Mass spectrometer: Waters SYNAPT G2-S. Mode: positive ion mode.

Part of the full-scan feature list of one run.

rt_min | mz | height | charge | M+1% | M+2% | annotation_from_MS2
9.50 | 208.061 | 8.3e3 | - | - | - |
9.50 | 354.177 | 7.5e3 | - | - | - |
9.50 | 201.160 | 6.6e3 | - | - | - |
9.50 | 126.016 | 5.4e3 | - | - | - |
9.50 | 302.143 | 4.7e3 | - | - | - |
9.50 | 314.143 | 4.5e3 | - | - | - |
9.50 | 288.127 | 4.5e3 | - | - | - |
9.50 | 215.177 | 4.3e3 | - | - | - |
9.50 | 356.193 | 3.6e3 | - | - | - |
9.50 | 342.176 | 3.4e3 | - | - | - |
9.50 | 328.160 | 3.1e3 | - | - | - |
9.50 | 983.562 | 3.1e3 | - | - | - |
9.50 | 175.143 | 2.9e3 | - | - | - |
9.50 | 147.111 | 2.5e3 | - | - | - |
9.50 | 177.123 | 2.3e3 | - | - | - |
9.50 | 189.160 | 2.1e3 | - | - | - |
9.50 | 163.107 | 1.9e3 | - | - | - |
9.50 | 128.056 | 1.7e3 | - | - | - |
9.50 | 185.128 | 1.6e3 | - | - | - |
9.50 | 145.096 | 1.6e3 | - | - | - |
9.50 | 199.145 | 1.6e3 | - | - | - |
9.50 | 149.127 | 1.5e3 | - | - | - |
9.53 | 538.272 | 7.2e4 | 1 | 27 | - |
9.53 | 504.288 | 2.4e4 | 1 | 29 | 9 |
9.53 | 251.617 | 7.2e3 | 2 | 30 | - |
9.53 | 502.244 | 7.0e3 | 1 | 38 | - |
9.53 | 556.240 | 7.0e3 | 1 | 32 | 55 |
9.53 | 518.215 | 5.4e3 | - | - | - |
9.53 | 487.280 | 5.1e3 | - | - | - |
9.53 | 553.233 | 4.5e3 | - | - | - |
9.53 | 520.217 | 4.5e3 | - | - | - |
9.53 | 463.283 | 3.8e3 | - | - | - |
9.53 | 163.070 | 3.0e3 | - | - | - |
9.53 | 480.290 | 2.9e3 | - | - | - |
9.53 | 269.610 | 2.4e3 | - | - | - |
9.53 | 268.608 | 2.3e3 | - | - | - |
9.53 | 517.210 | 2.2e3 | - | - | - |
9.53 | 268.106 | 2.0e3 | - | - | - |
9.53 | 105.027 | 2.0e3 | - | - | - |
9.53 | 420.159 | 1.7e3 | - | - | - |
9.53 | 118.059 | 1.5e3 | - | - | - |
9.53 | 259.101 | 1.3e3 | - | - | - |
9.57 | 1082.580 | 2.7e3 | 1 | 58 | - |
9.57 | 464.327 | 1.7e3 | - | - | - |
9.57 | 577.237 | 1.2e3 | - | - | - |
9.63 | 1066.604 | 3.0e3 | 1 | 43 | - |
9.63 | 562.258 | 1.8e3 | - | - | - |
9.63 | 553.241 | 1.5e3 | - | - | - |
9.67 | 999.649 | 5.4e4 | 1 | 55 | 26 |
9.67 | 464.439 | 2.4e4 | 1 | 9 | - |
9.67 | 229.156 | 6.2e3 | - | - | - |
9.67 | 545.287 | 3.2e3 | - | - | - |
9.67 | 243.172 | 3.1e3 | - | - | - |
9.67 | 1035.558 | 2.6e3 | - | - | - |
9.67 | 446.281 | 2.2e3 | - | - | - |
9.67 | 465.353 | 2.1e3 | - | - | - |
9.67 | 413.253 | 1.8e3 | - | - | - |
9.67 | 177.123 | 1.7e3 | - | - | - |
9.67 | 165.065 | 1.6e3 | - | - | - |
9.67 | 191.139 | 1.4e3 | - | - | - |
9.67 | 274.110 | 1.3e3 | - | - | - |
9.67 | 152.057 | 1.2e3 | - | - | - |
9.67 | 280.120 | 1.2e3 | - | - | - |
9.67 | 464.231 | 1.1e3 | - | - | - |
9.67 | 465.055 | 9.7e2 | - | - | - |
9.73 | 464.295 | 1.4e6 | 1 | 50 | 14 |
9.73 | 482.305 | 1.8e5 | 1 | 25 | 7 |
9.73 | 522.300 | 1.1e5 | 1 | 27 | 8 |
9.73 | 538.272 | 7.1e4 | 1 | 29 | 4 | C28H34F2N7O2+
9.73 | 339.272 | 5.0e4 | 1 | 24 | 4 |
9.73 | 1037.599 | 2.9e4 | 1 | 53 | 29 |
9.73 | 1021.631 | 2.8e4 | 1 | 56 | 30 |
9.73 | 1052.565 | 2.4e4 | 1 | 97 | 50 |
9.73 | 504.288 | 2.3e4 | 1 | 27 | 8 |
9.73 | 1055.574 | 2.2e4 | 1 | 55 | 50 |
9.73 | 321.260 | 1.8e4 | 1 | 24 | - |
9.73 | 1059.582 | 1.4e4 | 1 | 54 | 30 |
9.73 | 486.277 | 1.2e4 | 1 | 29 | - |
9.73 | 1075.556 | 1.1e4 | 1 | 56 | 87 |
9.73 | 520.258 | 1.1e4 | 1 | 28 | 12 |
9.73 | 1093.531 | 1.0e4 | 1 | 59 | 62 |
9.73 | 397.278 | 9.3e3 | 1 | 20 | - |
9.73 | 382.210 | 8.9e3 | 1 | 17 | - |
9.73 | 1074.549 | 8.9e3 | - | - | - |
9.73 | 1043.614 | 8.7e3 | 1 | 64 | 31 |
9.73 | 535.220 | 8.1e3 | - | - | - |
9.73 | 354.178 | 8.1e3 | 1 | 22 | 6 |
9.73 | 500.317 | 6.8e3 | 1 | 30 | - |
9.73 | 554.240 | 6.7e3 | 1 | 34 | - |
9.73 | 465.330 | 6.6e3 | - | - | - |
9.73 | 211.145 | 6.4e3 | - | - | - |
9.73 | 536.225 | 5.7e3 | - | - | - |
9.73 | 356.193 | 5.3e3 | 1 | 29 | - |
9.73 | 483.267 | 5.2e3 | 2 | 46 | - |
9.73 | 215.177 | 5.2e3 | - | - | - |
9.73 | 328.160 | 4.7e3 | 1 | 19 | - |
9.73 | 368.194 | 4.5e3 | - | - | - |
9.73 | 1090.524 | 4.4e3 | 1 | 94 | 64 |
9.73 | 297.222 | 4.3e3 | 1 | 23 | - |
9.73 | 518.215 | 4.2e3 | - | - | - |
9.73 | 342.177 | 3.6e3 | 1 | 18 | - |
9.73 | 597.270 | 3.5e3 | 1 | 39 | 39 |
9.73 | 126.016 | 3.2e3 | - | - | - |
9.73 | 1019.582 | 3.1e3 | - | - | - |
9.73 | 128.056 | 3.0e3 | - | - | - |
9.73 | 1048.567 | 3.0e3 | 1 | 80 | - |
9.73 | 465.259 | 3.0e3 | 1 | 17 | - |
9.73 | 225.161 | 2.7e3 | - | - | - |
9.73 | 302.143 | 2.5e3 | - | - | - |
9.73 | 541.276 | 2.5e3 | - | - | - |
9.73 | 370.209 | 2.4e3 | - | - | - |
9.73 | 213.160 | 2.3e3 | - | - | - |
9.73 | 169.096 | 2.2e3 | - | - | - |
9.73 | 520.216 | 2.1e3 | - | - | - |
9.73 | 330.176 | 2.0e3 | - | - | - |
9.73 | 281.118 | 1.9e3 | 2 | 28 | - |
9.73 | 465.214 | 1.9e3 | - | - | - |
9.73 | 203.139 | 1.8e3 | - | - | - |
9.73 | 229.193 | 1.8e3 | - | - | - |
9.73 | 243.209 | 1.7e3 | - | - | - |
9.73 | 187.144 | 1.6e3 | - | - | - |
9.73 | 155.080 | 1.6e3 | - | - | - |
9.73 | 231.172 | 1.5e3 | - | - | - |
9.73 | 143.080 | 1.4e3 | - | - | - |
9.73 | 171.112 | 1.4e3 | - | - | - |
9.73 | 1051.573 | 1.3e3 | - | - | - |
9.73 | 311.276 | 1.2e3 | - | - | - |
9.73 | 540.225 | 1.1e3 | - | - | - |
9.73 | 297.259 | 1.0e3 | - | - | - |
9.76 | 1081.572 | 5.0e3 | - | - | - |
9.76 | 547.252 | 1.8e3 | - | - | - |
9.76 | 595.247 | 1.4e3 | 1 | 39 | - |
9.76 | 546.253 | 1.0e3 | - | - | - |
9.80 | 560.258 | 1.2e4 | 1 | 28 | - |
9.80 | 544.284 | 1.0e4 | - | - | - |
9.80 | 1065.600 | 4.9e3 | - | - | - |
9.80 | 576.235 | 3.4e3 | - | - | - |
9.80 | 280.097 | 1.1e3 | - | - | - |
9.83 | 240.231 | 6.2e3 | - | - | - |
9.83 | 350.259 | 9.7e2 | - | - | - |
9.86 | 355.269 | 1.1e6 | 1 | 38 | - |
9.86 | 373.279 | 4.0e5 | 1 | 24 | - |
9.86 | 431.285 | 1.6e5 | 1 | 24 | - |
9.86 | 447.260 | 8.2e4 | 1 | 26 | - |
9.86 | 337.256 | 6.6e4 | 1 | 24 | - |
9.86 | 319.244 | 3.0e4 | 1 | 21 | - |
9.86 | 215.116 | 9.6e3 | - | - | - |
9.86 | 426.330 | 9.5e3 | - | - | - |
9.86 | 247.168 | 9.4e3 | - | - | - |
9.86 | 259.169 | 7.7e3 | - | - | - |
9.86 | 227.141 | 7.0e3 | - | - | - |
9.86 | 224.122 | 6.7e3 | - | - | - |
9.86 | 261.184 | 6.3e3 | - | - | - |
9.86 | 255.209 | 5.8e3 | - | - | - |
9.86 | 273.185 | 5.6e3 | - | - | - |
9.86 | 426.193 | 3.0e3 | - | - | - |
9.86 | 195.113 | 1.4e3 | - | - | - |
9.86 | 167.080 | 1.3e3 | - | - | - |
9.90 | 213.161 | 1.2e4 | 1 | 15 | - |
9.90 | 245.152 | 1.0e4 | - | - | - |
9.90 | 159.112 | 8.7e3 | 1 | 16 | - |
9.90 | 199.144 | 7.7e3 | 1 | 21 | - |
9.90 | 209.129 | 7.2e3 | 1 | 22 | - |
9.90 | 241.193 | 6.8e3 | - | - | - |
9.90 | 145.095 | 6.1e3 | 1 | 14 | - |
9.90 | 239.177 | 6.1e3 | 1 | 24 | - |
9.90 | 227.177 | 5.9e3 | 1 | 18 | - |
9.90 | 128.056 | 5.1e3 | - | - | - |
9.90 | 185.128 | 4.9e3 | 1 | 16 | - |
9.90 | 183.112 | 4.8e3 | - | - | - |
9.90 | 157.096 | 4.3e3 | - | - | - |
9.90 | 465.226 | 4.1e3 | 1 | 29 | - |
9.90 | 444.205 | 3.7e3 | - | - | - |
9.90 | 171.112 | 3.3e3 | - | - | - |
9.90 | 225.161 | 3.3e3 | - | - | - |
9.90 | 141.064 | 3.1e3 | - | - | - |
9.90 | 173.128 | 3.0e3 | - | - | - |
9.90 | 131.079 | 2.9e3 | - | - | - |
9.90 | 143.080 | 2.8e3 | - | - | - |
9.90 | 155.080 | 2.8e3 | - | - | - |
9.90 | 129.063 | 2.5e3 | - | - | - |
9.90 | 287.201 | 2.5e3 | - | - | - |
9.90 | 165.065 | 2.3e3 | - | - | - |
9.90 | 152.057 | 2.1e3 | - | - | - |
9.90 | 197.128 | 2.0e3 | - | - | - |
9.90 | 493.261 | 1.9e3 | - | - | - |
9.90 | 409.189 | 1.8e3 | - | - | - |
9.90 | 142.071 | 1.6e3 | - | - | - |
9.90 | 153.064 | 1.6e3 | - | - | - |
9.90 | 223.145 | 1.6e3 | - | - | - |
9.90 | 253.194 | 1.5e3 | - | - | - |
9.90 | 545.259 | 1.3e3 | - | - | - |
9.90 | 156.087 | 1.2e3 | - | - | - |
9.90 | 181.097 | 1.2e3 | - | - | - |
9.90 | 193.118 | 1.1e3 | - | - | - |
9.96 | 415.312 | 7.7e5 | 1 | 15 | - |
9.96 | 472.315 | 4.5e5 | - | - | - |
9.96 | 488.289 | 2.1e5 | 1 | 25 | - |
9.96 | 339.272 | 1.6e5 | 1 | 22 | - |
9.96 | 432.319 | 1.2e5 | - | - | - |
